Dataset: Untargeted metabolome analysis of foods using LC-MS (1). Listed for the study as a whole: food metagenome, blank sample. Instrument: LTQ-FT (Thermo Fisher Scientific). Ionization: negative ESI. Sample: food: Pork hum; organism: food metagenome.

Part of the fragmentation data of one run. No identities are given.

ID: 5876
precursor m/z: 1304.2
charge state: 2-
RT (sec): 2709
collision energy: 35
#Peak m/z;relative abundance
1282.3;999
1273.2;92
1273.8;34
$$$$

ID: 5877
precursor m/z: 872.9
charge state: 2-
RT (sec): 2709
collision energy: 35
#Peak m/z;relative abundance
815.1;999
824.1;918
703.1;164
743.0;107
693.9;97
854.8;91
806.0;58
1648.7;37
1357.6;35
1277.7;34
$$$$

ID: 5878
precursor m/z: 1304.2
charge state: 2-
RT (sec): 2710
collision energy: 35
#Peak m/z;relative abundance
1282.5;999
1273.5;126
$$$$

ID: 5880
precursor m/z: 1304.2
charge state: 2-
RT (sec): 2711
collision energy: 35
#Peak m/z;relative abundance
1282.3;999
1273.2;101
$$$$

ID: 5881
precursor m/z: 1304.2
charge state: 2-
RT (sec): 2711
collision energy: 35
#Peak m/z;relative abundance
1282.5;999
1273.5;149
1281.9;49
$$$$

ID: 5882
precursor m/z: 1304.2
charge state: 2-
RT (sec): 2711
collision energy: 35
#Peak m/z;relative abundance
1282.2;999
1273.2;126
$$$$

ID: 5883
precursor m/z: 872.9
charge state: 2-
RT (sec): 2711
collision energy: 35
#Peak m/z;relative abundance
815.0;999
824.0;829
702.9;201
742.9;106
824.7;83
854.8;71
694.0;61
1277.7;37
805.9;36
$$$$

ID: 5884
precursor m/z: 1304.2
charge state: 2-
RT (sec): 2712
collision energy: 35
#Peak m/z;relative abundance
1282.8;999
1273.9;146
$$$$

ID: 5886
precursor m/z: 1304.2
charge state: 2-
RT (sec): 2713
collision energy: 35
#Peak m/z;relative abundance
1282.6;999
1273.6;137
$$$$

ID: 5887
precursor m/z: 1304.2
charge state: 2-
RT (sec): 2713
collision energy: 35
#Peak m/z;relative abundance
1282.2;999
1273.2;117
$$$$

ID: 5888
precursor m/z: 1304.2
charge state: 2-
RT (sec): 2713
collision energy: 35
#Peak m/z;relative abundance
1282.9;999
1273.7;74
1274.3;58
$$$$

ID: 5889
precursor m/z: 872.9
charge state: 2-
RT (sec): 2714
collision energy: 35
#Peak m/z;relative abundance
824.0;999
815.0;985
702.9;167
742.9;164
855.0;125
694.0;82
824.6;76
1277.8;50
806.0;42
1648.9;31
$$$$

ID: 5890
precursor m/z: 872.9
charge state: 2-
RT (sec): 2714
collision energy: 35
#Peak m/z;relative abundance
824.2;999
815.2;937
703.1;182
743.1;137
855.1;135
694.2;87
863.9;80
1277.8;33
$$$$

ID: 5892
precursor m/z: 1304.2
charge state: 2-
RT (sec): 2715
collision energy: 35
#Peak m/z;relative abundance
1282.2;999
1273.1;121
$$$$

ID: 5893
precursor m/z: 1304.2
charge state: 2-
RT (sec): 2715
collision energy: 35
#Peak m/z;relative abundance
1282.9;999
1273.9;134
$$$$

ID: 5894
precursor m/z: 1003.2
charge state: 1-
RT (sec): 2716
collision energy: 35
#Peak m/z;relative abundance
986.4;999
973.6;528
981.7;422
705.3;316
831.8;280
985.4;201
989.6;188
637.5;182
936.6;159
341.2;159
935.4;156
670.4;150
979.5;146
951.3;140
959.2;136
969.6;133
585.4;129
854.3;119
977.6;107
922.1;101
872.8;98
988.1;98
$$$$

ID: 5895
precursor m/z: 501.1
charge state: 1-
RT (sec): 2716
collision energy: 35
#Peak m/z;relative abundance
470.3;999
471.5;319
482.5;202
457.1;128
339.2;112
426.4;96
483.3;88
491.8;86
408.1;59
186.3;52
427.3;50
423.2;47
484.4;47
216.0;45
420.5;44
455.1;42
351.2;41
442.2;40
467.6;40
327.2;36
313.5;33
259.0;33
$$$$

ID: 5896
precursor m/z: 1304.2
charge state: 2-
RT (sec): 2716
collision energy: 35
#Peak m/z;relative abundance
1283.5;999
1274.6;124
$$$$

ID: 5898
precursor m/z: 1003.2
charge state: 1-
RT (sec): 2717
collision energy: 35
#Peak m/z;relative abundance
985.5;999
986.4;905
889.0;653
956.6;576
908.9;545
982.6;427
981.8;402
551.4;341
832.4;291
987.5;248
728.8;237
640.5;217
960.4;217
528.4;209
942.5;193
635.6;187
973.6;184
711.9;179
678.5;169
319.3;160
733.3;160
358.9;159
$$$$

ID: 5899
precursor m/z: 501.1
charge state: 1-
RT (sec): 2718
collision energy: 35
#Peak m/z;relative abundance
470.4;999
471.4;243
483.3;230
482.5;208
457.4;118
216.1;81
372.2;73
456.2;66
351.2;56
357.3;54
315.2;52
297.2;49
294.3;35
291.4;35
339.0;33
$$$$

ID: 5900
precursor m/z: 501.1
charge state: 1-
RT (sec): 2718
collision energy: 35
#Peak m/z;relative abundance
457.2;999
253.0;601
$$$$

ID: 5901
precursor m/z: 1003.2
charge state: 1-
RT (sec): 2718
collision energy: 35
#Peak m/z;relative abundance
958.6;999
983.1;969
986.6;736
987.7;606
939.4;584
951.6;493
961.6;361
968.5;347
827.6;319
964.4;315
975.6;308
613.4;297
943.5;287
973.6;283
831.3;234
974.4;217
900.4;209
855.2;205
937.3;199
528.3;183
889.3;166
990.5;165
$$$$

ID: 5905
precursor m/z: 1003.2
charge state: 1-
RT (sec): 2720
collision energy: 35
#Peak m/z;relative abundance
981.6;999
973.7;974
986.5;595
959.6;444
969.6;364
871.5;331
933.9;301
829.4;281
497.2;266
972.6;257
637.3;250
985.7;237
916.5;216
764.8;214
906.3;174
937.7;166
422.3;158
982.8;147
977.2;120
439.2;119
866.7;115
729.6;114
$$$$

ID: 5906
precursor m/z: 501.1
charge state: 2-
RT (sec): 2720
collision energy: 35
#Peak m/z;relative abundance
470.3;999
471.4;238
482.5;142
351.2;123
484.6;105
456.7;78
339.1;78
483.5;64
330.0;60
372.3;58
186.0;57
369.2;51
340.5;50
357.2;42
427.4;39
312.1;39
215.8;32
411.4;31
$$$$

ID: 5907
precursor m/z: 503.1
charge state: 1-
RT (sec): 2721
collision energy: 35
#Peak m/z;relative abundance
457.2;999
253.1;651
$$$$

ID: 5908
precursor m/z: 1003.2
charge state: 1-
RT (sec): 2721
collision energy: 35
#Peak m/z;relative abundance
987.0;999
982.8;844
769.6;291
981.4;285
990.3;241
927.7;240
975.4;217
958.7;213
987.6;197
980.4;192
949.7;174
817.8;171
550.3;168
813.4;146
939.5;142
776.1;141
961.6;137
995.9;128
960.6;126
637.8;126
800.1;125
974.3;106
$$$$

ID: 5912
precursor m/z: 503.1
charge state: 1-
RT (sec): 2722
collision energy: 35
#Peak m/z;relative abundance
457.2;999
253.0;659
$$$$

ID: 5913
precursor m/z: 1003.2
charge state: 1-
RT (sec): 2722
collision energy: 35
#Peak m/z;relative abundance
982.8;999
978.0;674
968.0;567
974.0;548
986.4;533
958.6;458
454.1;418
983.5;392
987.1;388
637.5;259
842.7;247
734.1;235
993.3;189
832.0;178
518.4;171
981.0;170
960.7;161
822.8;149
671.5;149
905.7;147
946.2;146
965.6;141
$$$$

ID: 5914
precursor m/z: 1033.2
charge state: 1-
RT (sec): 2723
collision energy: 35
#Peak m/z;relative abundance
1014.7;999
1011.0;577
902.2;367
997.3;273
818.3;238
1006.6;195
989.5;194
966.9;129
987.3;114
746.6;108
988.4;80
869.7;78
1015.4;74
705.6;71
824.6;63
975.1;54
917.4;51
757.0;47
664.4;43
665.7;42
1013.1;41
952.5;40
$$$$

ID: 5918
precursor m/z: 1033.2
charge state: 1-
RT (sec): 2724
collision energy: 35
#Peak m/z;relative abundance
1014.8;999
989.5;974
1015.6;608
1021.0;586
734.5;283
1010.9;274
907.7;249
1011.8;217
746.8;191
829.4;189
951.8;189
715.4;157
761.5;154
992.9;147
957.8;126
477.6;116
1008.6;110
900.9;109
952.7;104
865.8;101
1018.3;95
899.7;94
$$$$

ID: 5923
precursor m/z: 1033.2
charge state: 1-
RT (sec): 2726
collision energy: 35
#Peak m/z;relative abundance
985.6;999
1001.7;957
968.2;832
1010.9;731
1009.7;590
873.5;460
1014.5;452
996.2;390
1017.8;371
760.7;361
557.3;341
988.2;320
1015.4;277
1002.6;274
750.1;265
959.6;263
859.1;244
971.0;217
1023.9;210
729.5;201
974.9;195
861.5;188
$$$$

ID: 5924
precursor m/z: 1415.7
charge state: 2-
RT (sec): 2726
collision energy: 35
#Peak m/z;relative abundance
1391.6;999
1384.9;944
1393.8;852
1398.2;711
1307.7;692
1392.3;660
1397.6;563
1206.2;559
1382.8;550
1375.8;423
1687.7;387
1389.0;305
1385.6;261
1400.7;241
1361.1;240
1090.6;230
1369.7;229
1299.4;223
1347.6;191
1740.6;189
1143.4;183
1125.5;168
$$$$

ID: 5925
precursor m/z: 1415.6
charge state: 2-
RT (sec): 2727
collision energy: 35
#Peak m/z;relative abundance
1398.3;999
1392.3;861
1385.3;451
1308.2;440
1394.1;331
1383.1;272
1206.7;218
1384.7;186
1389.5;179
1376.0;161
1401.0;152
1224.0;136
1688.7;136
1348.2;116
1687.7;114
1090.4;113
1370.1;94
1376.9;88
1299.0;85
1394.7;83
1993.5;82
1299.7;82
$$$$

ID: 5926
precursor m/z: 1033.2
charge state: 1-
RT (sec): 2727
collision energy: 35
#Peak m/z;relative abundance
1015.8;999
1016.5;723
1011.6;712
1018.8;201
848.7;176
976.7;176
904.6;140
1024.6;126
990.6;125
1004.8;122
871.2;117
835.3;101
895.6;92
1009.7;90
1014.5;84
840.4;79
1007.4;73
665.5;71
909.9;67
1010.6;57
868.8;57
980.7;57
$$$$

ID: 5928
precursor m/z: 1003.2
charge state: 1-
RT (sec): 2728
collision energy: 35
#Peak m/z;relative abundance
985.4;999
984.5;641
972.7;525
979.4;242
966.2;237
795.7;233
959.5;205
937.7;196
864.4;169
975.9;154
958.5;127
750.7;122
980.3;108
534.1;107
913.1;96
986.5;91
728.3;88
988.7;86
363.9;85
695.8;72
402.4;70
885.4;68
$$$$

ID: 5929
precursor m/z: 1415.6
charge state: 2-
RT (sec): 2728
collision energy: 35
#Peak m/z;relative abundance
1397.9;999
1391.8;707
1384.8;616
1393.9;444
1307.8;357
1382.9;243
1375.9;197
1206.1;170
1687.7;157
1369.8;150
1400.7;147
1398.7;138
1143.6;135
1388.9;129
1385.8;128
1347.6;118
1298.5;117
1090.6;107
1125.5;88
1299.3;88
1740.6;81
1223.8;80
$$$$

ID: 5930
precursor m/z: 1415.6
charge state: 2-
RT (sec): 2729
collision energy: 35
#Peak m/z;relative abundance
1398.3;999
1392.3;735
1385.3;679
1308.2;316
1383.2;293
1394.1;287
1206.7;208
1389.4;186
1376.3;185
1401.0;173
1370.1;159
1687.7;153
1384.7;143
1348.1;135
1299.2;127
1688.7;124
1144.4;103
1224.1;97
1394.7;93
1143.4;92
1090.3;87
1379.0;83
$$$$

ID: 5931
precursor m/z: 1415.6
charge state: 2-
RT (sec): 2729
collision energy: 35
#Peak m/z;relative abundance
1397.8;999
1391.7;893
1384.6;548
1307.6;490
1393.6;369
1206.0;310
1382.6;235
1197.2;233
1687.7;230
1298.7;219
1375.7;186
1369.7;173
1347.7;170
1385.5;164
1143.4;150
1090.5;142
1400.7;141
1125.5;122
1388.5;113
1389.2;110
1223.7;109
1740.6;97
$$$$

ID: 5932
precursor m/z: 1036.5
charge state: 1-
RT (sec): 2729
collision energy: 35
#Peak m/z;relative abundance
1006.7;999
721.4;385
875.5;199
1019.6;140
818.5;126
1018.8;108
989.5;44
477.5;32
988.7;32
607.3;30
$$$$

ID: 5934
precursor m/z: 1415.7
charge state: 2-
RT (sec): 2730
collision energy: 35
#Peak m/z;relative abundance
1391.8;999
1384.8;912
1398.2;626
1307.9;493
1393.5;474
1206.2;382
1397.6;380
1382.9;295
1687.7;262
1389.0;236
1143.5;186
1298.8;173
1347.9;169
1375.5;143
1394.2;138
1376.2;135
1090.5;127
1125.6;115
1400.6;108
1740.6;102
1688.9;98
1378.7;84
$$$$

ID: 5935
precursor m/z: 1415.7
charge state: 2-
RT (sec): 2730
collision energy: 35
#Peak m/z;relative abundance
1392.1;999
1398.3;997
1385.0;748
1394.1;611
1307.9;428
1392.8;410
1376.2;355
1206.4;337
1401.0;331
1383.0;319
1348.0;301
1397.6;251
1688.7;238
1385.7;229
1687.7;193
1298.9;192
1143.5;136
1389.8;135
1125.5;134
1740.7;131
1389.0;128
1223.8;125
$$$$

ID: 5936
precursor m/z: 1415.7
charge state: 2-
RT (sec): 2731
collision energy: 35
#Peak m/z;relative abundance
1397.9;999
1391.7;952
1384.7;711
1307.7;447
1393.5;420
1382.7;368
1375.8;277
1206.1;274
1687.8;248
1388.8;242
1347.6;216
1090.6;193
1997.4;145
1400.6;144
1143.6;142
1740.6;124
1125.4;122
1385.6;117
1369.6;98
1298.6;98
1197.0;91
985.6;81
$$$$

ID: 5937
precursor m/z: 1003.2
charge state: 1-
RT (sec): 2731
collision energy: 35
#Peak m/z;relative abundance
984.6;999
985.5;248
980.8;174
971.6;171
958.9;132
955.2;104
693.5;99
871.4;84
898.7;79
977.0;76
969.6;70
963.1;70
973.3;60
991.1;56
988.0;55
954.1;48
530.4;42
943.9;39
948.6;38
924.3;36
719.3;35
784.6;34
$$$$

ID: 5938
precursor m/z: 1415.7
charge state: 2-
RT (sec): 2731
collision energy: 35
#Peak m/z;relative abundance
1392.7;999
1385.6;901
1398.6;603
1394.7;484
1994.2;462
1308.6;429
1399.2;426
1383.7;360
1207.0;342
1389.9;243
1401.6;167
1348.6;161
1689.7;151
1370.8;150
1376.6;136
1688.7;126
1393.9;116
1379.7;108
1361.7;102
1299.7;91
1144.5;85
1377.3;79
$$$$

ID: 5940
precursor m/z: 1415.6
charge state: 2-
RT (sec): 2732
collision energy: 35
#Peak m/z;relative abundance
1391.6;999
1384.8;951
1397.6;625
1393.5;571
1307.6;480
1398.2;407
1382.7;343
1206.1;332
1687.6;299
1388.8;264
1400.7;238
1375.6;238
1090.5;174
1376.5;168
1740.8;161
1347.6;160
1143.5;158
1298.6;156
1369.5;121
1292.7;109
1625.8;101
1722.7;100
$$$$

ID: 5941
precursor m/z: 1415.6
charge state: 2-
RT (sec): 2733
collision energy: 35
#Peak m/z;relative abundance
1398.5;999
1392.7;973
1385.4;842
1394.7;527
1308.4;444
1399.2;426
1392.1;343
1383.9;324
1206.7;321
1376.7;313
1386.4;281
1389.7;216
1688.6;199
1348.5;193
1401.6;186
1394.0;176
1383.2;158
1370.4;147
1299.9;137
1339.7;128
1401.0;118
1144.4;108
$$$$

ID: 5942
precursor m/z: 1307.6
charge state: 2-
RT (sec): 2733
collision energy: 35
#Peak m/z;relative abundance
1223.8;999
1208.8;290
1206.2;278
1214.8;229
1285.5;203
1276.8;182
1284.2;149
1283.6;142
1290.2;136
1201.7;121
1289.5;97
1286.2;91
1270.6;91
927.5;83
1199.9;79
1292.5;77
1687.7;77
1183.9;62
1197.4;61
1215.7;59
1268.9;56
1524.4;54
$$$$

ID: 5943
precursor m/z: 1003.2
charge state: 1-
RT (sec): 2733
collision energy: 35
#Peak m/z;relative abundance
984.7;999
985.3;611
972.2;367
980.9;264
979.2;180
970.2;174
959.3;148
941.9;133
878.5;108
986.0;102
938.8;101
838.0;94
669.4;93
815.2;91
967.7;90
969.4;89
886.4;88
897.6;84
766.6;81
929.2;79
936.9;74
923.5;74
$$$$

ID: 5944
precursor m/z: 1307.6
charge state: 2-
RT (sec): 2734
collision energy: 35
#Peak m/z;relative abundance
1224.3;999
1223.6;624
1208.9;423
1283.9;383
1285.9;332
1206.8;283
1215.3;281
1201.9;196
1277.0;192
1206.0;164
1289.9;155
1184.4;115
1271.0;110
1199.9;99
1284.7;95
1197.5;94
1687.6;90
1290.7;87
1262.0;85
1286.7;82
1275.0;80
1292.6;79
$$$$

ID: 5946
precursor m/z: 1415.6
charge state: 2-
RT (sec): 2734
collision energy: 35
#Peak m/z;relative abundance
1398.8;999
1385.4;904
1392.8;677
1394.4;671
1392.1;671
1398.1;580
1401.3;361
1308.0;303
1376.4;296
1383.8;294
1206.5;281
1308.7;261
1389.9;246
1299.4;229
1348.3;229
1383.1;201
1207.1;174
1688.7;165
1687.9;149
1143.5;148
1224.1;139
1197.8;139
$$$$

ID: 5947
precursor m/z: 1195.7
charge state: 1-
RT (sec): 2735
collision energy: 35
#Peak m/z;relative abundance
1173.3;999
1177.7;536
1180.9;457
1177.0;451
1164.9;390
1151.5;352
1178.5;327
1146.1;295
966.4;289
1088.3;262
1055.0;211
1078.5;202
874.2;192
964.5;167
1139.0;162
1165.9;152
950.4;131
1159.3;131
1174.3;129
758.1;123
754.3;122
1152.4;121
$$$$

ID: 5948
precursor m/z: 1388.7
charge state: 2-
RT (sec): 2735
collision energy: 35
#Peak m/z;relative abundance
1366.2;999
1357.2;135
$$$$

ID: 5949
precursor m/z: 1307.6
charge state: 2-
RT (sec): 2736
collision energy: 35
#Peak m/z;relative abundance
1223.8;999
1208.8;277
1283.8;270
1285.4;224
1289.8;164
1214.9;160
1206.1;150
1286.1;120
1184.3;106
1206.7;93
1276.6;93
1199.8;80
1277.5;65
1687.7;64
1270.8;63
1201.4;56
1292.6;55
1293.2;51
1202.2;48
927.5;45
1192.8;42
1274.5;37
$$$$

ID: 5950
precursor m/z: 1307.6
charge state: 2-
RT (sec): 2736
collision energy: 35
#Peak m/z;relative abundance
1224.3;999
1223.6;619
1285.9;468
1208.9;360
1284.2;325
1277.2;276
1214.9;260
1290.3;231
1206.0;182
1206.7;158
1202.1;130
1283.5;127
1184.3;114
1199.9;114
1687.8;106
1090.4;106
1293.0;105
1197.3;102
1270.8;92
1274.9;91
1215.7;85
1262.0;82
$$$$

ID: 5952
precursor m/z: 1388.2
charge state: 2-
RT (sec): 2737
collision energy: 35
#Peak m/z;relative abundance
1366.7;999
1357.7;120
$$$$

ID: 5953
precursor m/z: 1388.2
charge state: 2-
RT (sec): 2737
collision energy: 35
#Peak m/z;relative abundance
1366.2;999
1357.2;132
$$$$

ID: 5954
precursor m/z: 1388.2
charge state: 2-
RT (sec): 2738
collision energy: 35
#Peak m/z;relative abundance
1366.8;999
1357.9;135
$$$$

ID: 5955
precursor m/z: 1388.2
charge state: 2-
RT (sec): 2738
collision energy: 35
#Peak m/z;relative abundance
1366.2;999
1357.2;155
$$$$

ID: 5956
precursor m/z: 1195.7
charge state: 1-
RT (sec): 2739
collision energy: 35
#Peak m/z;relative abundance
1173.2;999
1164.6;672
1177.5;627
1180.7;514
1150.7;510
1127.8;319
1159.3;298
1151.6;259
1105.3;230
947.1;210
1178.3;205
1049.4;182
1165.8;177
1124.2;174
1146.5;168
1023.3;164
1133.6;160
1170.8;155
1180.0;148
997.1;130
1174.1;98
1036.7;92
$$$$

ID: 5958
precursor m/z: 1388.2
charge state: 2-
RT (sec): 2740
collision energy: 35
#Peak m/z;relative abundance
1366.2;999
1357.2;129
$$$$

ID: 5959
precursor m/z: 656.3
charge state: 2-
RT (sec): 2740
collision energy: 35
#Peak m/z;relative abundance
633.3;999
1105.6;39
$$$$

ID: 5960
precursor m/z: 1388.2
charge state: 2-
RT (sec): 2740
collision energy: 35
#Peak m/z;relative abundance
1366.6;999
1357.6;108
$$$$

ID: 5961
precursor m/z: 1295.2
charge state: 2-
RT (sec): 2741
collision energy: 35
#Peak m/z;relative abundance
1273.3;999
1264.2;93
$$$$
